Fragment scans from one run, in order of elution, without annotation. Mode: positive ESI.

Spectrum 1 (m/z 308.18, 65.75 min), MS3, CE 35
Peak m/z	INTENSITY
290.2016	1000
262.2066	53
264.1964	11

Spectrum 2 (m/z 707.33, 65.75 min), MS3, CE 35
Peak m/z	INTENSITY
674.8881	1000
550.9163	952
619.6901	947
659.1868	919
598.9858	786
665.0417	728
673.4355	676
696.6281	667
586.1566	635
639.6639	484
538.0255	456
691.2169	372
588.2826	361
684.5989	355
656.0262	344
671.8335	337
693.1088	275
525.3841	257
527.0128	188
571.4454	164
667.7723	153
554.3829	132

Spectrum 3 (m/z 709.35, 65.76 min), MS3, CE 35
Peak m/z	INTENSITY
675.9525	1000
696.1369	721
688.7426	462
694.6398	390
606.4234	377
628.0784	365
610.1401	352
692.0986	300
671.4380	281
610.8504	240
668.7605	162
490.4798	123
686.0707	120
598.7405	116
589.4031	91
595.6294	53

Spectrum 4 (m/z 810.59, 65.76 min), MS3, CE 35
Peak m/z	INTENSITY
793.6531	1000
678.9716	889
679.8088	799
634.7866	583
647.4976	432
331.4980	418
499.5042	416
776.4620	333
704.7927	314
516.5979	295
697.4511	265
594.5239	203
304.5240	197
434.2685	171
404.2680	128
662.7476	85
295.4578	76

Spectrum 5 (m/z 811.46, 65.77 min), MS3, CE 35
Peak m/z	INTENSITY
516.5706	1000
679.4764	477
697.5148	445
793.6541	437
517.4684	271
792.5477	257
739.5662	254
651.0817	245
260.9987	226
662.5297	194
794.3787	170
501.5093	140
563.5997	129
752.7065	128
764.6051	118
775.7431	116
634.6492	99
777.6373	92
458.6099	87
681.6682	85
677.3918	84
534.6867	70

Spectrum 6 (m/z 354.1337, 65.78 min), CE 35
Peak m/z	INTENSITY
308.1713	1000

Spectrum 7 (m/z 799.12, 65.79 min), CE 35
Peak m/z	INTENSITY
779.2602	1000
783.6299	706
785.2101	705
781.3012	560
788.2751	467
771.3403	442
789.4579	431
780.2251	422
713.6533	412
739.2465	390
405.7727	346
769.2127	304
745.2980	301
406.4678	271
778.0034	268
550.3687	263
755.5471	255
701.3397	247
736.4609	221
782.6250	214
786.9489	204
777.0137	193

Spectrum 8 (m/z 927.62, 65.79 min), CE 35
Peak m/z	INTENSITY
810.5445	1000
908.5676	907
914.0151	865
880.5816	641
903.0362	450
915.1890	400
860.5129	304
906.5026	291
814.7094	277
881.7178	253
883.5239	251
911.4859	244
909.8156	235
811.5212	227
752.7643	207
882.7682	197
898.8074	197
821.4404	196
682.6080	186
888.1884	183
840.0033	175
815.3586	174

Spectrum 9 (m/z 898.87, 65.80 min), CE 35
Peak m/z	INTENSITY
810.5297	1000
865.4210	950
835.1907	795
864.6509	791
811.7369	664
881.5400	604
878.8298	595
830.5688	462
869.3972	410
883.4061	397
837.3753	396
843.3481	389
770.2941	369
874.6506	353
882.4464	349
862.8430	336
873.0192	336
853.6542	290
884.2237	288
739.3155	282
870.4705	279
857.0808	260

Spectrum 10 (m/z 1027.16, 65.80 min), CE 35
Peak m/z	INTENSITY
1008.9313	1000
1006.6345	562
810.6168	323
932.5100	294
994.6483	281
962.4543	253
1000.4014	248
945.9994	236
923.3931	206
985.5463	203
1005.9886	202
979.1646	200
835.3344	192
1013.3608	187
1001.1495	181
978.1055	164
988.2452	160
1002.1957	159
886.3036	156
1010.8882	155
933.6829	152
960.1385	151

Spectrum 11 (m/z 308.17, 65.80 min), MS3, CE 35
Peak m/z	INTENSITY
290.1262	1000
262.2810	59
264.1288	13

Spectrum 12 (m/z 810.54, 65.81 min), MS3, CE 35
Peak m/z	INTENSITY
697.5045	1000
261.5186	571
547.3660	455
776.4265	385
516.6784	354
342.3130	334
517.3102	319
679.3830	292
303.2809	288
652.0802	285
651.4738	263
792.5021	225
662.2477	210
793.6650	178
680.6269	164
473.4904	138
664.2794	122
593.7407	111
775.5569	98
499.2837	98

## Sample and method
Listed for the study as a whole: food metagenome, blank sample
Instrument: LTQ-FT (Thermo Fisher Scientific)
Sample: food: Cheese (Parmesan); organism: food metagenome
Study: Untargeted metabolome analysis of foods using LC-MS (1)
